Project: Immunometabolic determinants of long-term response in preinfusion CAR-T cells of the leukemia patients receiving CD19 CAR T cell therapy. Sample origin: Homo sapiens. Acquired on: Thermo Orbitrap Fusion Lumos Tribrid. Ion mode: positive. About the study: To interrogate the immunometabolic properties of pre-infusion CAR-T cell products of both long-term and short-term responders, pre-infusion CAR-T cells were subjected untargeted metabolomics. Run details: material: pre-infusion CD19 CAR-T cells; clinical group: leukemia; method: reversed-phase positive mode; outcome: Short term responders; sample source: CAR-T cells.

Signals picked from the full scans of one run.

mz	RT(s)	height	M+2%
224.0682	211	3.3e5	-
113.0345	212	9.9e5	-
124.0393	212	8.5e5	-
113.1072	212	8.5e5	-
135.9453	212	6.9e5	-
129.1022	212	6.8e5	-
113.0709	212	6.4e5	-
176.0918	212	4.8e5	-
357.0483	212	3.0e5	-
136.9531	212	2.7e5	-
269.9781	212	2.4e5	-
127.0865	213	1.2e6	-
123.1168	214	5.1e5	-
116.9661	214	4.2e5	-
138.0660	214	2.6e5	-
151.1482	214	1.8e5	-
473.4418	215	2.8e5	-
284.0304	216	2.4e5	-
266.9983	216	2.2e5	-
355.0959	216	1.8e5	-
371.1236	216	4.8e5	-
228.0218	216	2.0e5	-
130.0498	217	9.1e5	-
129.0658	217	7.3e5	-
115.0865	217	7.3e5	-
178.2855	217	4.4e5	-
150.0445	217	2.9e5	-
160.0604	217	2.5e5	-
202.0887	217	2.0e5	-
308.0819	217	1.9e5	-
109.1011	218	8.9e5	-
125.0363	218	7.0e5	-
226.0599	218	1.8e5	-
127.0865	218	1.2e6	-
375.0955	218	1.1e6	-
113.0345	218	1.0e6	-
114.0549	218	9.8e5	-
126.0549	218	7.4e5	-
183.1745	218	6.4e5	-
224.0683	218	5.0e5	-
371.0656	218	2.3e5	-
195.1227	218	2.3e5	-
300.0798	218	2.1e5	-
355.0500	218	2.0e5	-
594.1583	218	1.8e5	-
125.0961	219	5.8e5	-
123.1168	219	5.0e5	-
129.1273	219	3.8e5	-
183.0765	219	3.0e5	-
138.0661	219	2.1e5	-
124.0393	219	9.2e5	-
613.1590	219	8.8e5	-
115.0865	219	7.5e5	-
113.1072	219	6.8e5	-
307.5849	220	5.6e5	-
107.9504	220	1.8e5	-
102.9702	221	2.6e5	-
130.0498	221	9.0e5	-
504.1083	221	2.9e5	-
111.0552	222	5.7e5	-
124.0393	222	9.3e5	-
131.0522	222	6.4e5	-
115.0753	222	5.8e5	-
140.0705	222	2.2e5	-
131.0339	222	2.1e5	-
177.9562	222	1.7e5	-
118.0862	223	1.2e6	-
114.0549	223	8.9e5	-
113.0709	223	5.9e5	-
126.0549	223	6.9e5	-
139.0501	223	6.8e5	-
115.0501	223	6.1e5	-
376.0958	224	2.3e5	-
391.1094	224	1.8e5	-
285.0097	225	1.1e6	-
127.0866	226	1.1e6	-
115.0865	226	8.1e5	-
137.1324	228	1.3e6	-
127.0753	228	4.8e5	-
112.0392	228	3.4e5	-
137.0709	228	3.0e5	-
148.0394	228	2.0e5	-
152.0474	228	1.9e5	-
140.0705	229	1.9e5	-
137.1324	233	1.2e6	-
114.0549	233	8.5e5	-
115.0865	233	7.4e5	-
163.9402	233	6.3e5	-
139.0501	233	5.5e5	-
113.0709	233	5.2e5	-
178.2830	233	3.5e5	-
140.0705	233	2.1e5	-
125.0363	233	8.0e5	-
123.1167	233	4.4e5	-
109.1011	234	6.5e5	-
125.0961	234	4.1e5	-
113.0345	235	9.2e5	-
111.0552	235	5.0e5	-
139.0865	235	1.8e5	-
123.0804	235	5.2e5	-
159.9691	235	4.9e5	-
990.3497	235	4.4e5	-
334.1026	235	4.2e5	-
102.1277	235	4.0e5	-
348.0704	235	3.0e5	-
667.1978	235	2.4e5	-
365.1126	235	2.4e5	-
1069.3774	235	2.3e5	-
327.5966	235	2.2e5	-
128.0192	235	1.9e5	-
252.1092	235	1.7e5	-
381.8599	235	1.7e5	-
152.0567	236	8.8e5	-
284.0990	236	5.6e5	-
301.8386	236	3.1e5	-
530.7549	236	2.6e5	-
588.1101	236	2.0e5	-
572.2854	236	1.8e5	-
223.9885	236	1.7e5	-
537.1687	236	1.2e6	-
166.1568	236	5.7e5	-
186.9564	236	5.4e5	-
108.0807	236	5.2e5	-
138.0912	236	4.1e5	-
138.0427	236	4.1e5	-
121.1576	236	3.6e5	-
366.1331	236	3.5e5	-
138.0549	236	2.8e5	-
130.9664	236	2.7e5	-
132.0035	236	2.4e5	-
119.0352	236	1.8e5	-
122.0194	236	1.7e5	-
123.0997	237	1.0e6	-
130.0079	237	4.5e5	-
307.0441	237	4.4e5	-
139.0753	237	4.3e5	-
182.9853	237	4.2e5	-
365.2076	237	3.0e5	-
200.9723	237	2.6e5	-
168.1599	237	1.9e5	-
364.8732	238	2.6e5	-
402.0941	238	2.3e5	-
139.9821	238	7.8e5	-
128.9507	238	4.0e5	-
156.1383	238	3.0e5	-
587.2667	239	3.5e5	-
269.1132	239	3.3e5	-
223.1078	239	1.7e5	-
120.0237	239	3.3e5	-
488.2352	240	9.0e5	-
354.5282	240	7.6e5	-
116.0526	240	4.4e5	-
145.0353	240	3.0e5	-
531.2884	240	1.7e5	-
251.1061	240	1.7e5	-
158.0028	241	8.7e5	-
152.0707	241	4.4e5	-
188.0918	241	4.5e5	-
454.1823	241	2.9e5	-
124.0391	242	5.5e5	-
150.0914	242	4.2e5	-
464.0812	242	2.4e5	-
173.0784	242	2.4e5	-
189.1235	243	3.9e5	-
151.0965	243	2.1e5	-
253.1183	243	1.8e5	-
121.0887	244	6.1e5	-
476.1887	244	5.2e5	-
271.0747	244	2.5e5	-
107.0727	244	1.7e5	-
113.9636	245	1.2e6	-
180.0881	245	2.3e5	-
460.1939	245	2.0e5	-
354.5791	246	3.0e5	-
708.1506	247	5.1e5	-
378.1330	247	2.7e5	-
379.0982	247	2.3e5	-
208.1332	247	1.8e5	-
367.1500	247	4.3e5	-
143.0396	247	2.3e5	-
124.0393	248	5.1e5	-
610.1840	248	1.9e5	45
146.1540	248	2.4e5	-
380.1487	250	1.1e6	-
113.1072	250	5.0e5	-
113.0345	250	4.9e5	-
267.0145	250	4.3e5	-
201.0696	250	4.2e5	-
202.1072	250	3.8e5	-
387.0915	251	1.1e6	-
143.0815	251	8.8e5	-
553.1724	251	8.1e5	-
575.1535	251	6.2e5	-
149.0789	251	5.9e5	-
521.2237	251	5.4e5	-
106.0731	251	5.4e5	-
178.2862	251	5.1e5	-
166.7934	251	4.9e5	-
393.1010	251	4.7e5	-
183.0846	251	3.8e5	-
149.0595	251	3.5e5	-
107.0490	251	1.7e5	-
537.2017	251	1.4e6	-
399.1181	251	1.4e6	-
103.0497	251	1.3e6	-
552.1664	251	1.1e6	-
574.1481	251	9.7e5	-
523.2129	251	8.3e5	-
202.0888	251	8.2e5	-
708.6098	251	7.9e5	-
409.0734	251	7.2e5	-
559.1834	251	6.9e5	-
103.0541	251	6.9e5	-
581.1657	251	6.6e5	-
251.0421	251	6.1e5	-
545.1947	251	5.6e5	-
145.0841	251	5.3e5	-
191.0897	251	4.3e5	-
377.1363	251	3.3e5	-
131.0496	251	2.8e5	-
140.0702	251	2.0e5	-
142.9481	251	1.8e5	-
114.0549	252	3.8e5	-
169.9772	252	3.3e5	-
178.2824	252	6.3e5	-
708.1084	252	5.3e5	-
708.3592	252	4.9e5	-
591.3099	252	4.5e5	-
137.0650	253	2.8e5	-
219.0799	254	2.3e5	-
109.1011	254	1.7e5	-
607.6079	254	5.6e5	-
607.8942	254	4.3e5	-
708.7078	254	4.1e5	-
178.1227	254	4.1e5	-
607.7511	254	3.3e5	-
708.5403	254	2.6e5	-
131.0814	254	2.3e5	-
618.5618	254	2.3e5	-
1062.8082	254	1.8e5	-
608.1807	254	1.7e5	-
217.1047	255	6.5e5	-
618.8124	255	3.0e5	-
173.0920	255	2.8e5	-
850.4485	255	2.0e5	-
255.1776	255	1.7e5	-
136.1120	255	6.6e5	-
219.1339	255	4.8e5	-
203.0484	255	3.0e5	-
919.4112	255	2.1e5	-
613.2771	255	1.9e5	-
850.2472	255	1.8e5	-
240.1807	255	1.7e5	-
231.0841	256	3.8e5	-
201.1234	256	1.8e5	-
220.1180	256	8.2e5	-
242.1000	256	3.0e5	-
113.9636	257	8.9e5	-
125.9862	257	5.0e5	-
663.6882	257	4.3e5	-
626.6145	258	4.5e5	-
731.0495	258	4.2e5	-
711.8232	258	4.2e5	-
626.4714	258	4.0e5	-
790.3347	258	2.7e5	-
731.3838	258	1.9e5	-
474.1733	258	8.1e5	-
730.7154	258	7.6e5	-
730.5487	258	5.4e5	-
626.1846	258	2.6e5	-
626.7577	258	2.3e5	-
876.6570	258	2.0e5	-
144.0655	258	1.8e5	-
626.9011	258	1.7e5	-
626.3283	259	3.5e5	-
730.3811	259	2.5e5	-
1246.1296	259	1.1e6	-
1245.3772	259	1.0e6	-
997.3059	259	9.8e5	-
623.8198	259	8.6e5	-
996.3035	259	7.3e5	-
1245.1270	259	3.9e5	-
623.9450	259	3.6e5	-
222.1490	259	3.0e5	-
233.1497	259	2.2e5	-
697.2131	259	2.1e5	-
623.0679	260	1.1e6	-
718.2233	260	4.3e5	-
718.5102	260	3.7e5	-
178.2859	260	3.2e5	-
1251.1235	260	3.1e5	-
203.1390	260	2.7e5	-
1250.8729	260	1.8e5	-
718.0807	261	5.8e5	-
724.0849	261	3.6e5	-
179.0898	261	3.2e5	-
717.9375	261	3.1e5	-
837.4246	261	2.6e5	-
724.2282	261	2.3e5	-
133.0840	261	2.1e5	-
723.7970	261	1.9e5	-
844.2634	261	1.8e5	-
628.3211	261	1.8e5	-
724.3716	261	1.7e5	-
208.1895	261	6.9e5	-
723.9411	261	2.8e5	-
997.2236	261	2.4e5	-
628.4463	261	2.0e5	-
695.3490	262	1.2e6	-
298.0970	262	1.0e6	-
556.4807	262	9.6e5	-
695.0982	262	9.5e5	-
556.6811	262	8.6e5	-
556.2801	262	7.9e5	-
556.8816	262	4.4e5	-
926.4608	262	3.7e5	-
997.4732	262	2.2e5	-
557.0825	262	2.1e5	-
625.0473	262	2.0e5	-
708.6545	263	1.3e6	-
708.2248	263	1.3e6	-
826.2616	263	1.2e6	-
826.0943	263	1.2e6	-
620.0734	263	8.8e5	-
708.7979	263	8.0e5	-
620.1987	263	8.0e5	-
619.8225	263	7.4e5	-
991.3117	263	6.5e5	-
991.5116	263	6.1e5	-
708.0791	263	5.6e5	-
1238.8865	263	4.9e5	-
991.1108	263	4.1e5	-
708.9412	263	3.7e5	-
728.7197	263	3.7e5	-
991.9129	263	3.0e5	-
1238.6357	263	3.0e5	-
551.1773	263	2.4e5	-
624.7615	263	2.4e5	-
990.9106	263	2.1e5	-
624.9042	263	2.1e5	-
167.0129	263	1.8e5	-
619.9480	263	1.1e6	-
826.5959	263	8.3e5	-
825.9268	263	4.8e5	-
991.7126	263	4.8e5	-
620.4494	263	3.0e5	-
551.2885	263	2.8e5	-
728.8872	263	2.5e5	-
677.6957	264	5.1e5	-
180.1020	264	2.4e5	-
232.1546	264	1.8e5	-
721.7765	264	4.4e5	-
157.0834	264	1.9e5	-
239.1491	265	1.3e6	-
256.1756	265	2.1e5	-
1246.8743	266	1.1e6	-
998.1017	266	1.0e6	-
625.1914	266	9.2e5	-
705.3608	266	8.9e5	-
707.7905	266	8.8e5	-
619.1939	266	8.7e5	-
714.3614	266	8.4e5	-
1246.6238	266	8.4e5	-
704.0756	266	8.4e5	-
701.6438	266	7.9e5	-
998.3009	266	7.7e5	-
707.2204	266	7.7e5	-
822.9188	266	7.7e5	-
701.9253	266	6.6e5	-
705.5047	266	6.6e5	-
703.6462	266	6.4e5	-
694.6424	266	6.4e5	-
1258.1184	266	6.0e5	-
815.9124	266	5.6e5	-
703.3631	266	5.4e5	-
1255.1106	266	5.3e5	-
810.7496	266	5.2e5	-
1251.1172	266	5.2e5	-
705.6468	266	5.1e5	-
679.2112	266	5.0e5	-
703.5021	266	5.0e5	-
1001.0956	266	4.7e5	-
1255.3605	266	4.3e5	-
1260.6035	266	4.0e5	-
703.7889	266	4.0e5	-
810.5831	266	4.0e5	-
1004.2902	266	3.9e5	-
110.4114	266	3.9e5	-
792.0768	266	3.9e5	-
1250.8666	266	3.7e5	-
110.3892	266	3.7e5	-
820.7521	266	3.6e5	-
614.1880	266	3.5e5	-
824.9179	266	3.5e5	-
1003.8893	266	3.3e5	-
1004.4889	266	3.3e5	-
1253.3714	266	3.2e5	-
718.5089	266	3.2e5	-
701.7847	266	3.1e5	-
137.9585	266	3.0e5	-
